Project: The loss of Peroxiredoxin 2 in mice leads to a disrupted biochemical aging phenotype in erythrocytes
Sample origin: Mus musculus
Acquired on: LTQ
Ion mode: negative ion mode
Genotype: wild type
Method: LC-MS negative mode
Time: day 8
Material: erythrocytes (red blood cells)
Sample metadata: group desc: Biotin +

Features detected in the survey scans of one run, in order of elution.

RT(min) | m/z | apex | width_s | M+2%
2.17 | 372.6 | 1.3e3 | 2 | -
2.18 | 293.1 | 1.8e3 | 3 | -
2.18 | 216.3 | 1.6e3 | 3 | -
2.20 | 315.0 | 1.3e3 | 3 | -
2.20 | 365.3 | 1.3e3 | 6 | -
2.22 | 196.1 | 2.9e3 | 2 | -
2.22 | 286.6 | 1.7e3 | 5 | -
2.23 | 192.1 | 2.8e3 | 3 | -
2.23 | 272.8 | 1.4e3 | 4 | -
2.23 | 784.2 | 3.1e3 | 2 | -
2.23 | 805.9 | 1.4e3 | 2 | -
2.24 | 190.4 | 1.8e3 | 5 | -
2.24 | 242.3 | 1.4e3 | 11 | -
2.25 | 191.1 | 2.6e3 | 2 | -
2.26 | 228.3 | 4.2e3 | 4 | -
2.27 | 242.5 | 1.4e3 | 3 | -
2.28 | 250.3 | 1.9e3 | 11 | -
2.28 | 333.8 | 1.6e3 | 4 | -
2.28 | 274.7 | 1.6e3 | 4 | -
2.28 | 258.4 | 1.5e3 | 6 | -
2.28 | 350.6 | 1.4e3 | 9 | -
2.29 | 266.5 | 2.0e3 | 8 | -
2.29 | 558.0 | 1.5e3 | 2 | -
2.32 | 391.1 | 2.5e3 | 2 | -
2.32 | 330.0 | 1.4e3 | 3 | -
2.33 | 144.3 | 3.2e3 | 7 | -
2.33 | 327.1 | 1.9e3 | 5 | -
2.35 | 476.2 | 2.3e3 | 1 | -
2.36 | 197.0 | 2.5e3 | 16 | -
2.36 | 328.1 | 1.6e3 | 7 | -
2.39 | 449.8 | 1.3e3 | 3 | -
2.40 | 295.3 | 2.5e3 | 3 | -
2.40 | 374.6 | 1.4e3 | 4 | -
2.40 | 315.1 | 1.4e3 | 8 | -
2.41 | 312.5 | 1.6e3 | 2 | -
2.43 | 206.1 | 3.8e3 | 2 | -
2.44 | 238.1 | 2.8e3 | 4 | -
2.44 | 267.0 | 1.9e3 | 10 | -
2.46 | 216.2 | 1.6e3 | 17 | -
2.46 | 330.7 | 2.7e3 | 4 | -
